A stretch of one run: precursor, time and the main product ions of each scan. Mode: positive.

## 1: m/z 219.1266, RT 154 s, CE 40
56.9650 ... 49
72.9371 ... 177
74.9530 ... 36
90.9477 ... 115
113.9637 ... 186
114.0847 ... 250
115.0881 ... 1000
115.9641 ... 83
116.9630 ... 34
117.9594 ... 39
118.9426 ... 127
128.9634 ... 185
129.9666 ... 43
130.9425 ... 56
131.9743 ... 37
135.9458 ... 35
136.9530 ... 40
141.9585 ... 62
146.9740 ... 64
156.9808 ... 130
157.0981 ... 36
158.1018 ... 130
159.0860 ... 61
159.1053 ... 225
160.9940 ... 37
172.9531 ... 53
174.9700 ... 34
174.9914 ... 242
175.1088 ... 85
176.1125 ... 296
178.0017 ... 34
179.0047 ... 68
190.9633 ... 38
193.0016 ... 57
203.1430 ... 112
205.1588 ... 58

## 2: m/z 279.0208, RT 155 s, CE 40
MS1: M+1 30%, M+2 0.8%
56.9650 ... 396
90.9476 ... 43
104.1071 ... 50
110.9754 ... 53
112.9818 ... 28
113.9856 ... 43
115.0881 ... 80
115.9639 ... 34
128.9860 ... 49
131.9962 ... 54
149.0233 ... 172
153.0141 ... 41
156.9808 ... 415
157.9842 ... 145
158.9874 ... 141
159.9908 ... 265
160.9941 ... 381
174.9914 ... 1000
175.9948 ... 341
176.9982 ... 288
177.0242 ... 28
178.0014 ... 617
179.0046 ... 963
181.0087 ... 130
193.0020 ... 386
194.0053 ... 124
195.0086 ... 108
196.0121 ... 252
197.0153 ... 375
217.0381 ... 55
220.0483 ... 29
221.0183 ... 66
221.0501 ... 35
235.0193 ... 70
262.0410 ... 28
263.0434 ... 35

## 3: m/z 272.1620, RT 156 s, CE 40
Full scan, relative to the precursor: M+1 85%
62.0877 ... 32
63.0911 ... 162
88.0385 ... 182
89.0418 ... 1000
105.0368 ... 43
107.0524 ... 95
151.1254 ... 38
272.1620 ... 37

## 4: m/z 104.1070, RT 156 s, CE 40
56.0215 ... 42
57.0249 ... 167
58.0282 ... 498
58.0654 ... 40
60.0810 ... 37
73.0284 ... 24
74.0318 ... 108
75.0352 ... 376
76.0385 ... 1000
84.9597 ... 92
104.1070 ... 313

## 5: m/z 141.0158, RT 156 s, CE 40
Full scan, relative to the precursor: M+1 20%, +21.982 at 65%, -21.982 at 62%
72.9372 ... 32
93.0448 ... 49
121.0397 ... 1000
122.0432 ... 157
139.0503 ... 25

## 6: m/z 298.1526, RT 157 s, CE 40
72.9371 ... 24
90.9477 ... 47
103.9511 ... 22
129.0763 ... 167
130.0797 ... 1000
130.9385 ... 35
146.9647 ... 29
147.9683 ... 89
156.9809 ... 24
159.9908 ... 24
160.9940 ... 38
164.9752 ... 31
165.9789 ... 111
174.9915 ... 53
175.9628 ... 28
175.9948 ... 24
176.9666 ... 66
176.9982 ... 22
178.0014 ... 68
179.0039 ... 99
193.9738 ... 44
194.9772 ... 99
196.0123 ... 32
197.0152 ... 39

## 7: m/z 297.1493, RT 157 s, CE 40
72.9371 ... 29
90.9477 ... 55
103.9511 ... 27
128.0729 ... 24
129.0762 ... 234
130.0796 ... 1000
130.9383 ... 20
146.9644 ... 32
147.9683 ... 105
156.9808 ... 35
159.9909 ... 22
160.9940 ... 32
164.9752 ... 37
165.9789 ... 112
174.9913 ... 79
175.9629 ... 35
175.9947 ... 26
176.9666 ... 73
176.9978 ... 24
178.0014 ... 52
179.0037 ... 73
193.0015 ... 28
193.9737 ... 45
194.9771 ... 93
197.0151 ... 25

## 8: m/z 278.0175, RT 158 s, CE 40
56.9651 ... 299
90.9477 ... 22
110.9754 ... 57
113.9854 ... 34
128.9859 ... 43
131.9961 ... 30
149.0233 ... 96
156.9809 ... 523
157.9842 ... 141
158.9874 ... 91
159.9908 ... 221
160.9942 ... 317
174.9915 ... 1000
175.9948 ... 296
176.9982 ... 201
178.0015 ... 430
179.0046 ... 675
193.0020 ... 298
194.0054 ... 92
195.0089 ... 62
196.0123 ... 128
197.0153 ... 212
206.9824 ... 25
217.0380 ... 38
221.0508 ... 25

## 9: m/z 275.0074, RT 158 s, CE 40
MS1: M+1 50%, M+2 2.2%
56.9651 ... 145
63.0911 ... 159
89.0418 ... 1000
105.0368 ... 51
107.0524 ... 89
110.9752 ... 50
128.9862 ... 44
151.1254 ... 45
156.9809 ... 453
157.9842 ... 101
158.9873 ... 58
174.9914 ... 953
175.9948 ... 230
176.9981 ... 103
193.0020 ... 275
194.0056 ... 75
195.0089 ... 32
211.0813 ... 21
217.0389 ... 32
273.1655 ... 58

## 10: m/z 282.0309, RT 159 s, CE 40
55.0180 ... 25
56.9650 ... 214
101.0235 ... 23
113.9854 ... 62
114.9613 ... 384
131.9959 ... 49
133.0077 ... 30
135.0030 ... 30
151.0180 ... 24
153.0139 ... 103
155.0203 ... 21
157.9841 ... 31
158.9876 ... 60
159.9908 ... 248
160.9941 ... 511
175.9948 ... 57
176.9982 ... 119
178.0015 ... 443
179.0046 ... 1000
181.0088 ... 228
182.0117 ... 45
183.0149 ... 34
184.0187 ... 52
195.0089 ... 39
196.0120 ... 126
197.0152 ... 332
217.0080 ... 23
221.0510 ... 42
235.0193 ... 63
236.0208 ... 39
237.0253 ... 50
238.0294 ... 38
245.0322 ... 29
263.0428 ... 32

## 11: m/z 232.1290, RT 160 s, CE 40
70.0652 ... 39
72.9371 ... 149
74.0786 ... 75
84.0444 ... 65
89.0976 ... 27
90.9477 ... 178
100.0853 ... 40
102.9480 ... 34
104.0707 ... 45
111.9684 ... 88
112.9666 ... 28
113.9637 ... 1000
115.9641 ... 329
128.0706 ... 31
130.0498 ... 30
131.9743 ... 282
133.9746 ... 69
138.0920 ... 133
139.0678 ... 71
139.0953 ... 307
140.0712 ... 184
144.9582 ... 91
148.9745 ... 49
162.9688 ... 98
166.0872 ... 27
166.1062 ... 77
167.0903 ... 260
167.1096 ... 159
168.0936 ... 566
172.9528 ... 53
174.0210 ... 33
184.1168 ... 179
185.1201 ... 426
190.9639 ... 46
203.9718 ... 90
204.9740 ... 42

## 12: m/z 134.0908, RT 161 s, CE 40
59.0679 ... 47
70.0652 ... 49
72.9371 ... 81
73.0648 ... 271
74.0238 ... 31
74.0786 ... 146
85.0751 ... 20
86.0512 ... 29
86.0786 ... 232
86.0964 ... 35
87.0545 ... 111
87.0819 ... 1000
88.0216 ... 40
88.0578 ... 267
88.0942 ... 41
89.0597 ... 40
89.0975 ... 74
90.9477 ... 31
98.0601 ... 26
105.0925 ... 37
107.0856 ... 21
113.9640 ... 30
115.0869 ... 23
115.9641 ... 21
116.0709 ... 20
132.1309 ... 417
134.0907 ... 587

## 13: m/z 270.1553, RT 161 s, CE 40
62.0877 ... 79
63.0910 ... 164
85.0284 ... 28
87.0351 ... 64
88.0385 ... 428
89.0418 ... 1000
104.0334 ... 39
105.0368 ... 28
106.0490 ... 37
107.0524 ... 94
150.1219 ... 34
151.1254 ... 31
210.0786 ... 21

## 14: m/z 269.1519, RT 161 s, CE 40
61.0843 ... 25
62.0877 ... 124
63.0910 ... 185
85.0284 ... 124
86.0317 ... 44
87.0351 ... 156
88.0385 ... 610
89.0418 ... 1000
103.0299 ... 31
104.0334 ... 40
106.0490 ... 56
107.0524 ... 99
149.1187 ... 24
150.1220 ... 39
151.1253 ... 23
209.0752 ... 22
269.1518 ... 20

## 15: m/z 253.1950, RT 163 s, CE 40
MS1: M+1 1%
60.0721 ... 21
61.0754 ... 91
70.0651 ... 6
72.9371 ... 15
74.0785 ... 17
76.0941 ... 7
84.0809 ... 7
88.0941 ... 15
89.0975 ... 49
90.9478 ... 24
98.9841 ... 9
102.9481 ... 11
104.1165 ... 7
113.9637 ... 29
115.9639 ... 16
117.9593 ... 6
118.9429 ... 7
130.9792 ... 11
131.9511 ... 6
131.9742 ... 10
134.1270 ... 18
135.1305 ... 40
144.9602 ... 6
150.1221 ... 6
151.1253 ... 9
165.9788 ... 6
175.9635 ... 6
176.9662 ... 8
185.9613 ... 13
194.9770 ... 10
203.9721 ... 40
205.1269 ... 26
206.1301 ... 46
231.9674 ... 9
251.1882 ... 138
253.1947 ... 1000

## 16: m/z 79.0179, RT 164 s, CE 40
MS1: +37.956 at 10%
53.0026 ... 143
56.9651 ... 1000
58.5049 ... 397
59.0495 ... 27
59.0598 ... 80
60.0439 ... 36
61.0109 ... 82
61.0399 ... 22
61.0754 ... 60
63.9979 ... 239
67.5100 ... 840
76.5152 ... 316
77.0701 ... 82
79.0214 ... 389

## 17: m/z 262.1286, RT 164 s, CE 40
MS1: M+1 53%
60.0810 ... 167
61.0844 ... 24
84.0808 ... 34
85.0284 ... 1000
86.0317 ... 199
101.0233 ... 64
103.0389 ... 100
104.0422 ... 22
144.1019 ... 41
262.1280 ... 69

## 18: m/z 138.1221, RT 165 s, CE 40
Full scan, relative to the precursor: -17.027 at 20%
56.9425 ... 68
72.9371 ... 64
73.0833 ... 21
74.0866 ... 90
74.0963 ... 29
74.9528 ... 123
84.9597 ... 102
88.9321 ... 64
90.1099 ... 245
90.9477 ... 181
91.1132 ... 1000
118.9426 ... 208
121.0396 ... 431
136.0618 ... 27
138.1218 ... 23

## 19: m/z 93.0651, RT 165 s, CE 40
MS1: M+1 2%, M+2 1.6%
56.9651 ... 36
59.0598 ... 48
60.0676 ... 186
61.0754 ... 81
72.9371 ... 98
74.0867 ... 1000
75.0908 ... 88
76.0942 ... 245
90.9478 ... 28
91.1132 ... 842
93.0649 ... 105

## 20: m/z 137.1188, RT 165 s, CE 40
73.0833 ... 23
74.0867 ... 81
89.1065 ... 38
90.1099 ... 271
91.1132 ... 1000
118.9426 ... 22

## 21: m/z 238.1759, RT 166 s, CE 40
55.9347 ... 21
56.9651 ... 33
58.0655 ... 29
61.0754 ... 38
72.9372 ... 42
74.0786 ... 88
74.0867 ... 51
76.0943 ... 59
84.9597 ... 247
86.0965 ... 28
87.0909 ... 22
88.0579 ... 28
88.0942 ... 246
89.0976 ... 1000
90.1099 ... 101
90.9477 ... 70
91.1133 ... 449
100.0758 ... 21
102.9707 ... 22
107.9507 ... 20
115.9642 ... 43
117.9593 ... 27
118.9427 ... 79
119.1002 ... 22
120.1035 ... 54
121.0875 ... 29
135.0137 ... 22
135.9456 ... 79
136.9534 ... 49
153.9559 ... 32
164.1003 ... 24
165.1042 ... 44
171.0134 ... 21
212.0897 ... 33
238.1754 ... 36

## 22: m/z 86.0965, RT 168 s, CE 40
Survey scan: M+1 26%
56.0499 ... 56
56.9651 ... 31
57.0576 ... 208
58.0610 ... 26
58.0655 ... 71
67.0544 ... 24
69.0700 ... 1000
70.0734 ... 289
71.9520 ... 35
86.0965 ... 833

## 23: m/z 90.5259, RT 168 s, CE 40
59.0599 ... 32
59.0643 ... 23
60.0677 ... 174
61.0755 ... 70
72.0801 ... 40
73.0834 ... 261
74.0867 ... 1000

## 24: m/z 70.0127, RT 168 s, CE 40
53.0026 ... 1000
56.9651 ... 346
67.5101 ... 303
68.0496 ... 306

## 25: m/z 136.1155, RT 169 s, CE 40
73.0834 ... 41
74.0867 ... 82
88.1032 ... 27
89.1066 ... 72
90.1100 ... 488
91.1132 ... 1000

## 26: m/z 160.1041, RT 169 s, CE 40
55.9348 ... 39
56.9426 ... 249
72.9372 ... 1000
74.9529 ... 88
84.9598 ... 151
88.9321 ... 165
89.9399 ... 113
90.9478 ... 216
96.9721 ... 44
97.9689 ... 22
99.9481 ... 73
106.9426 ... 43
107.9506 ... 44
112.9559 ... 55
113.9638 ... 773
114.0484 ... 160
114.9565 ... 106
114.9660 ... 22
115.0883 ... 22
115.9641 ... 64
116.9721 ... 109
117.9796 ... 28
118.9427 ... 116
130.9666 ... 160
131.9745 ... 115
136.9536 ... 25
141.0309 ... 30
141.9587 ... 76
148.9771 ... 65
158.0577 ... 249

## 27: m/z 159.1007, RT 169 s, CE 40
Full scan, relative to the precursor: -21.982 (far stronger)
55.9348 ... 41
56.9426 ... 230
70.9420 ... 48
72.0808 ... 34
72.9372 ... 1000
73.9376 ... 21
74.9529 ... 84
84.9599 ... 24
88.9321 ... 177
89.9399 ... 134
90.9478 ... 219
96.9719 ... 45
99.9481 ... 72
106.9428 ... 36
107.9506 ... 36
111.9685 ... 40
112.9558 ... 53
112.9666 ... 23
113.0450 ... 22
113.9638 ... 806
114.0484 ... 408
114.9354 ... 20
115.0882 ... 21
117.9458 ... 26
118.9427 ... 120
128.9509 ... 23
130.9666 ... 171
131.9744 ... 104
132.0590 ... 35
132.9458 ... 23
136.9534 ... 22
141.0309 ... 89
141.9587 ... 90
148.9771 ... 64
157.0545 ... 44

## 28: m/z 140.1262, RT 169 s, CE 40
74.0867 ... 108
91.1132 ... 1000

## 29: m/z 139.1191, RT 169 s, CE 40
74.0867 ... 97
90.1100 ... 134
91.1133 ... 1000

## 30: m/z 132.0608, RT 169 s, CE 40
69.0700 ... 88
70.0733 ... 20
86.0965 ... 1000
87.0998 ... 257

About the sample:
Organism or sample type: Caenorhabditis elegans
Sample: treatment: heat shock; extract: Unfractionated; method: positive mode
Data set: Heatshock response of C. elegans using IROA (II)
